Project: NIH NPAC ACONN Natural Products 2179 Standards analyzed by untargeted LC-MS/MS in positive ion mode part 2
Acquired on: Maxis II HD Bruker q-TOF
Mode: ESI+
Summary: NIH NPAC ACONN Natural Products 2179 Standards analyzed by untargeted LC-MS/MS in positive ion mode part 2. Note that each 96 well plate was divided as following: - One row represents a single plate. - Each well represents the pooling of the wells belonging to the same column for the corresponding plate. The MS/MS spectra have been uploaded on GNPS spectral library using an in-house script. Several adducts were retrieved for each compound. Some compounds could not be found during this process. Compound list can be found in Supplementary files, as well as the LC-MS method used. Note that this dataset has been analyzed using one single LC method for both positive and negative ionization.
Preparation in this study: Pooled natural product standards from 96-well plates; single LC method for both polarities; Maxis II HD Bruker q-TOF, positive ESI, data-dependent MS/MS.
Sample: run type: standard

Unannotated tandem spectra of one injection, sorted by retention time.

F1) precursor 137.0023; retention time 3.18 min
120.961[5], 118.948[5], 116.004[11], 107.995[3], 105.017[3], 105.003[3], 104.015[36], 97.004[3], 95.998[94], 95.932[4], 95.078[3], 95.009[94], 86.992[100], 86.004[18], 77.985[38]

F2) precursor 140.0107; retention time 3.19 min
127.952[15], 125.975[19], 125.001[17], 124.969[44], 119.016[28], 109.978[19], 107.963[12], 99.002[100], 97.008[68], 88.990[16], 80.993[22], 78.996[37]

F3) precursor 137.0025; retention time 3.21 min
125.014[6], 116.006[11], 108.012[7], 107.992[7], 106.998[3], 104.014[46], 99.006[13], 96.000[66], 95.009[100], 87.995[7], 86.992[59], 86.002[23], 85.938[3], 77.987[22], 77.000[4]

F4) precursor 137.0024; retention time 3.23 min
129.008[4], 125.009[15], 116.125[4], 116.007[21], 107.991[5], 106.999[4], 105.001[7], 104.015[61], 97.006[13], 95.997[74], 95.964[3], 95.009[100], 92.994[3], 90.010[6], 89.996[4], 87.977[4], 87.928[6], 86.992[73], 86.002[19], 78.015[5], 77.987[25], 76.997[3], 73.978[5]

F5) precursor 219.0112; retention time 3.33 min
219.009[17], 178.942[4], 176.983[4], 175.150[8], 161.011[5], 159.009[100], 158.952[8], 153.978[5], 147.116[4], 145.980[4], 144.064[6], 143.982[46], 143.930[14], 143.007[4], 141.067[4], 140.998[19], 129.069[4], 125.972[11], 123.985[4], 121.095[7], 117.013[6], 109.104[6], 107.085[4], 104.015[8], 97.055[7], 97.011[5], 91.054[4], 90.950[7]

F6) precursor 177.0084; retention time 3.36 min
147.008[4], 146.009[10], 127.018[3], 125.012[16], 118.002[6], 117.003[22], 116.007[22], 108.995[8], 107.998[3], 107.000[4], 105.012[17], 104.994[4], 104.015[54], 102.953[4], 97.003[15], 96.007[42], 95.009[100], 87.995[14], 86.994[20], 86.037[5], 86.003[36], 76.995[6]

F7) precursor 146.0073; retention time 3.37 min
138.929[8], 137.924[8], 136.957[10], 136.916[9], 135.921[8], 134.895[13], 125.009[8], 124.989[8], 120.944[10], 116.909[14], 116.007[61], 108.980[10], 108.013[12], 107.981[12], 105.002[14], 104.015[75], 102.996[13], 96.003[39], 95.985[12], 95.008[100], 90.947[36], 90.015[15], 87.996[24], 86.995[66], 86.000[14], 77.982[24], 76.998[8], 72.936[18]

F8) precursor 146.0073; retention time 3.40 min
136.943[8], 133.910[8], 125.961[19], 125.013[7], 120.962[8], 116.998[19], 116.909[5], 109.009[7], 108.959[10], 106.959[5], 105.046[8], 104.900[7], 104.014[22], 103.984[7], 98.963[9], 97.006[9], 95.998[64], 95.009[100], 91.044[5], 90.946[6], 88.967[6], 87.906[8], 86.992[87], 86.001[6], 81.994[9], 77.986[6], 76.997[8], 69.986[11]

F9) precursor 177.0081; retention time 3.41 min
147.007[15], 126.009[12], 125.012[12], 118.002[6], 117.003[24], 116.007[28], 108.997[6], 108.983[3], 106.011[5], 105.015[21], 104.014[50], 97.003[13], 96.006[24], 95.009[100], 91.053[4], 87.993[8], 86.998[11], 86.003[28], 76.998[5]

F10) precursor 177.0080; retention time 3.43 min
148.005[3], 147.007[12], 146.010[4], 137.999[4], 126.011[4], 125.011[7], 119.048[4], 117.998[8], 117.003[17], 116.006[17], 107.987[3], 105.014[13], 104.015[35], 97.006[11], 96.006[20], 95.009[100], 91.053[3], 87.997[6], 87.002[13], 86.002[24], 77.988[5]

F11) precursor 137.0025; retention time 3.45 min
116.005[12], 108.013[3], 107.995[4], 105.012[4], 104.015[75], 102.956[5], 96.000[70], 95.100[3], 95.009[93], 94.901[8], 87.989[5], 87.928[6], 86.992[100], 86.004[52], 84.071[3], 77.987[24], 77.000[3]

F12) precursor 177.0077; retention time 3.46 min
147.008[13], 126.010[5], 125.012[10], 117.999[3], 117.004[22], 116.007[30], 108.994[4], 107.000[3], 105.013[14], 104.015[65], 97.005[9], 96.004[24], 95.009[100], 87.000[13], 86.002[31], 78.993[3]

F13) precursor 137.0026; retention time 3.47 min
125.008[5], 116.006[17], 107.002[6], 105.016[3], 104.015[60], 97.001[11], 95.999[72], 95.008[100], 94.975[3], 87.996[10], 86.992[94], 86.002[34], 78.993[7], 78.976[3], 77.986[25], 76.998[4], 74.919[3], 74.012[4]

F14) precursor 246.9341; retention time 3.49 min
189.916[31], 186.999[19], 186.931[100], 175.032[5], 171.980[6], 171.904[80], 169.130[7], 168.994[25], 168.959[4], 168.917[33], 159.007[71], 156.908[5], 154.898[6], 153.972[4], 153.895[44], 143.987[24], 143.012[36], 140.997[20], 137.015[4], 125.004[6], 124.988[5], 124.088[6], 121.028[4], 108.914[11], 105.040[4], 98.990[4], 92.971[6], 90.903[16]

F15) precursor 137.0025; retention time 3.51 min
116.006[24], 109.985[4], 108.013[5], 104.015[42], 102.952[5], 100.989[3], 95.999[53], 95.009[100], 90.000[4], 87.984[6], 86.991[59], 86.003[14], 81.892[4], 77.987[15], 76.995[7], 74.011[4]

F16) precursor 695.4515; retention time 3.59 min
677.470[5], 643.370[5], 389.228[6], 379.136[5], 376.194[5], 375.214[5], 369.212[8], 365.157[11], 363.175[8], 360.225[37], 359.219[100], 358.185[7], 349.247[5], 345.165[5], 331.186[13], 319.183[5], 301.194[5], 291.196[5], 287.198[6], 287.151[6], 285.178[5], 201.094[9], 185.099[5], 176.156[5], 165.089[5], 154.991[11], 131.086[6], 121.101[9]

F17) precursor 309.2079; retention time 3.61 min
291.197[28], 273.186[8], 250.971[6], 248.971[29], 247.101[11], 230.959[36], 219.096[6], 207.143[17], 199.103[7], 190.971[15], 188.965[100], 172.952[8], 170.956[98], 170.932[12], 161.138[17], 155.933[9], 155.113[9], 152.947[59], 141.092[6], 141.038[6], 137.923[13], 135.083[8], 123.050[11], 119.088[9], 116.063[6], 105.042[9], 96.052[7], 74.930[54]

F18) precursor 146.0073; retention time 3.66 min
137.910[25], 134.921[14], 117.919[11], 108.956[15], 108.916[18], 105.920[23], 104.014[26], 100.945[28], 98.953[22], 95.999[71], 95.009[93], 90.945[13], 90.876[13], 89.901[11], 88.910[15], 87.930[21], 86.992[100], 77.987[25], 74.974[28], 72.941[57], 70.084[21]

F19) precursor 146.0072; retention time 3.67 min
135.923[13], 124.933[5], 123.965[5], 118.960[5], 116.908[7], 116.004[6], 108.959[16], 107.993[11], 106.996[3], 106.924[6], 105.007[12], 104.012[8], 97.001[8], 95.997[100], 95.130[7], 95.010[91], 91.949[7], 90.946[9], 88.967[20], 87.953[3], 86.992[73], 86.004[25], 78.990[8], 77.988[8], 77.000[12], 72.938[6]

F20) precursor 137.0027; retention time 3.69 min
127.009[3], 116.005[7], 113.005[5], 105.013[4], 104.015[45], 102.953[4], 99.973[5], 97.007[3], 95.998[78], 95.009[100], 88.001[8], 86.992[78], 86.002[28], 77.987[31], 76.998[6]

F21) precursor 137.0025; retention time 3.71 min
127.007[4], 125.010[7], 120.964[6], 116.108[4], 116.005[7], 108.995[4], 104.015[50], 103.983[3], 102.958[4], 100.988[3], 95.999[62], 95.009[100], 89.999[4], 87.928[5], 87.074[4], 86.993[75], 86.003[25], 80.012[3], 77.985[28], 76.997[6], 74.975[7], 69.989[7]

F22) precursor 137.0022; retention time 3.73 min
104.015[48], 97.001[10], 95.999[100], 95.008[70], 89.101[8], 87.998[10], 86.992[52], 86.005[26], 78.985[10], 77.987[58], 77.899[17], 76.997[17]

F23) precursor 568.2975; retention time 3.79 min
453.151[47], 453.055[11], 449.203[13], 435.163[11], 432.219[16], 431.719[46], 431.217[86], 350.135[11], 349.132[29], 332.122[16], 319.046[39], 312.145[16], 304.146[11], 303.144[15], 234.105[11], 233.035[13], 215.024[100], 197.013[55], 188.982[13], 179.000[28], 170.960[12], 153.129[11], 107.088[16], 105.033[20], 97.064[13], 95.085[36], 93.063[16], 91.052[14]

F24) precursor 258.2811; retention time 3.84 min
241.097[8], 215.987[56], 215.957[11], 201.092[8], 198.987[10], 198.960[10], 198.930[12], 198.103[11], 197.973[56], 183.903[18], 180.949[6], 179.969[15], 179.005[6], 174.105[6], 170.973[12], 163.078[9], 162.969[8], 157.001[10], 155.983[22], 152.953[30], 137.972[45], 134.955[19], 119.961[50], 119.923[13], 101.949[100], 97.005[8], 95.023[10], 71.951[12]

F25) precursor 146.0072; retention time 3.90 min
139.952[5], 138.980[9], 135.921[6], 134.920[4], 118.987[10], 116.912[7], 116.004[5], 104.014[19], 100.943[5], 99.002[6], 97.011[14], 96.000[36], 95.009[100], 93.955[7], 86.993[16], 86.975[9], 86.001[32], 80.004[6], 78.010[6], 77.986[13], 72.934[8], 71.959[5]

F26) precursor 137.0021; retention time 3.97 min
116.005[21], 104.014[48], 99.004[9], 97.004[18], 95.999[95], 95.925[7], 95.009[99], 94.991[22], 93.044[8], 91.039[6], 87.987[8], 87.929[13], 86.991[100], 86.005[32]

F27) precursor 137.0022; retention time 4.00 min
116.005[13], 110.055[4], 104.015[61], 100.942[13], 96.998[7], 96.931[7], 96.000[100], 95.009[89], 87.997[10], 87.929[12], 86.992[50], 86.004[9], 77.984[10]

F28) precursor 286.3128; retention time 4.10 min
286.313[100], 268.296[5], 236.952[7], 218.085[6], 209.095[10], 208.134[5], 202.078[5], 197.977[5], 197.078[8], 176.026[4], 171.118[5], 169.102[8], 152.882[9], 133.100[4]

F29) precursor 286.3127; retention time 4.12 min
286.309[100], 221.007[5], 170.977[9], 150.974[7], 138.953[8], 85.103[12]

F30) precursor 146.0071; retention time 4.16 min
125.013[41], 106.924[13], 104.013[16], 97.006[17], 96.984[17], 95.995[34], 95.010[100], 89.024[13], 87.902[13], 86.993[37], 86.000[18]

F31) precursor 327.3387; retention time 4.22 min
327.336[100], 311.310[1], 309.320[1], 279.102[3], 277.698[2], 249.163[2], 239.150[1], 231.141[1], 224.111[2], 205.940[1], 203.141[2], 188.937[3], 173.903[1], 171.000[2], 170.925[2], 152.952[2], 134.955[2], 122.091[1], 117.070[3], 89.908[1], 79.021[3], 75.053[19]

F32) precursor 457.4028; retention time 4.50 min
457.402[46], 345.272[7], 285.249[3], 241.234[16], 240.233[100], 240.200[11], 226.210[3], 183.176[6], 163.109[4], 146.083[6], 128.070[20], 110.062[4], 81.067[4]

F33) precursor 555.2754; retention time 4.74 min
555.273[100], 434.238[4], 433.237[16], 421.251[1], 393.244[1], 379.192[3], 374.088[1], 372.105[1], 371.104[2], 364.176[1], 359.029[1], 357.066[1], 355.065[3], 312.203[1], 311.204[2], 299.066[2], 271.204[1], 251.044[1], 225.042[3], 224.076[1], 223.068[2], 117.068[1], 109.065[2], 107.087[1], 105.034[9], 93.071[1], 81.067[1], 73.044[1]

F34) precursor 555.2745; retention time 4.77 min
555.275[100], 434.240[5], 433.236[21], 420.240[2], 419.241[2], 379.191[4], 372.100[2], 364.177[2], 363.172[3], 357.065[2], 356.072[4], 355.074[4], 311.201[4], 300.059[2], 299.061[7], 285.010[4], 283.034[3], 252.049[2], 251.048[4], 226.044[3], 225.045[10], 224.065[2], 223.064[5], 207.031[2], 167.056[2], 105.034[7], 91.058[3], 81.068[2]

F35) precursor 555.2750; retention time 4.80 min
555.276[100], 435.247[5], 433.236[11], 432.912[3], 420.244[5], 419.240[7], 365.172[3], 363.172[13], 356.071[3], 341.242[3], 308.112[6], 308.086[5], 307.095[4], 299.057[11], 285.004[6], 268.980[3], 266.999[3], 257.156[3], 253.057[4], 252.052[10], 251.049[15], 226.041[6], 225.058[5], 207.035[5], 120.964[4], 119.088[4], 107.085[4], 91.058[4]

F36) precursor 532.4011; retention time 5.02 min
532.401[100], 488.426[3], 455.297[2], 397.221[2], 303.957[2], 296.292[2], 283.030[2], 270.279[21], 255.289[11], 254.287[49], 242.984[2], 232.191[2], 230.979[2], 219.004[2], 213.057[2], 181.100[3], 138.086[1], 123.046[2], 107.054[2], 85.100[3]

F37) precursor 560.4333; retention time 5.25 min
560.433[91], 299.314[14], 298.311[88], 283.321[17], 282.316[100]

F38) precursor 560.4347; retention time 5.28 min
560.432[49], 299.313[4], 298.311[23], 283.320[18], 282.316[100]

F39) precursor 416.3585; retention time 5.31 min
391.766[5], 338.345[64], 322.318[16], 321.313[35], 304.312[9], 249.217[5], 247.242[6], 184.167[6], 162.994[7], 162.909[8], 154.997[6], 135.116[6], 125.096[7], 121.103[6], 120.090[9], 119.088[28], 111.076[7], 107.967[5], 97.100[6], 97.032[6], 96.089[8], 93.070[7], 92.063[8], 91.055[7], 80.022[10], 79.052[8], 79.020[100], 71.048[5]

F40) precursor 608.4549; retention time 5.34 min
608.456[93], 564.468[4], 299.313[5], 298.307[16], 283.316[15], 282.315[100], 280.303[3], 271.099[3], 247.938[3], 188.137[3], 185.020[4], 172.090[3], 159.118[3]

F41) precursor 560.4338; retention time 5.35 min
560.434[100], 324.332[4], 299.308[3], 298.309[20], 283.320[9], 282.316[71], 282.258[2], 173.096[2]

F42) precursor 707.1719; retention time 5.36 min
707.173[100], 690.919[1], 582.435[1], 518.607[1], 373.087[1], 371.165[2], 364.752[1], 358.066[1], 357.066[2], 355.076[1], 303.061[1], 302.055[1], 301.063[2], 300.071[1], 287.017[1], 282.049[1], 228.043[1], 227.046[1], 225.044[1], 224.065[1], 223.069[1]

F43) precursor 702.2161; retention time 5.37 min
445.120[19], 429.084[20], 373.091[9], 372.101[20], 371.102[44], 360.027[13], 359.028[42], 357.065[12], 356.067[17], 355.070[82], 341.013[7], 303.017[8], 300.062[25], 299.062[100], 297.082[19], 286.007[13], 285.011[57], 283.030[7], 281.051[16], 267.000[11], 226.045[9], 225.044[63], 224.064[7], 223.066[55], 167.057[22], 149.047[18], 91.056[24], 73.044[18]

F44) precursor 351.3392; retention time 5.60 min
351.338[100], 333.211[4], 319.099[4], 302.824[3], 296.332[3], 268.073[4], 262.036[3], 255.061[3], 251.093[3], 211.080[3], 206.087[3], 203.008[2], 172.093[5], 159.055[3], 118.970[2], 99.055[11], 86.059[4], 72.040[6]

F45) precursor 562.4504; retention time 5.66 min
562.447[100], 544.429[5], 532.089[5], 516.437[17], 378.343[4], 321.243[5], 310.311[69], 309.328[7], 308.156[5], 296.337[11], 293.195[5], 282.311[15], 282.277[70], 280.299[18], 189.056[4], 175.110[11], 147.116[26], 145.101[12], 144.039[4], 142.087[8], 133.102[8], 131.091[6], 119.085[12], 107.049[8], 105.069[13], 95.083[6], 83.084[4], 82.064[7]

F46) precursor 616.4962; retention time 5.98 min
616.496[100], 378.376[3], 355.377[22], 354.373[97], 339.380[16], 338.379[89]

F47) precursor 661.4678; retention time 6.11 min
661.469[100], 635.484[1], 595.380[1], 563.562[1], 550.348[2], 549.338[11], 496.123[1], 475.132[1], 455.004[1], 438.224[2], 437.215[3], 426.819[1], 419.218[1], 366.360[1], 359.151[1], 352.408[1], 349.242[1], 338.373[1], 327.309[1], 315.090[1], 295.226[1], 292.947[1], 284.812[1], 239.160[1], 184.888[1], 176.063[1], 162.995[1], 158.967[1]

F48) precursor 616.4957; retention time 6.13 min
616.497[100], 380.391[3], 354.373[8], 339.381[4], 338.379[43], 199.116[3], 85.100[2], 71.084[3]

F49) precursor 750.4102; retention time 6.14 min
712.395[4], 711.386[24], 710.386[30], 709.384[100], 694.360[4], 693.358[8]

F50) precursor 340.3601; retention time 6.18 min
340.357[100], 322.351[9], 298.307[2], 271.132[3], 270.889[1], 265.945[3], 249.016[2], 174.896[2], 154.946[2], 154.155[3], 132.989[3], 98.094[2], 83.082[2], 80.946[2]

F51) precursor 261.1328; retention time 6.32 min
261.130[100], 230.885[3], 219.133[3], 203.073[3], 194.012[8], 189.162[3], 189.112[3], 178.906[3], 174.055[5], 170.991[3], 161.062[3], 156.961[5], 154.944[6], 153.960[4], 152.954[4], 152.872[4], 149.061[4], 145.066[3], 139.925[3], 132.051[3], 121.062[4], 119.087[4], 116.971[3], 116.935[5], 108.977[4], 105.047[5], 92.947[11], 83.017[7]
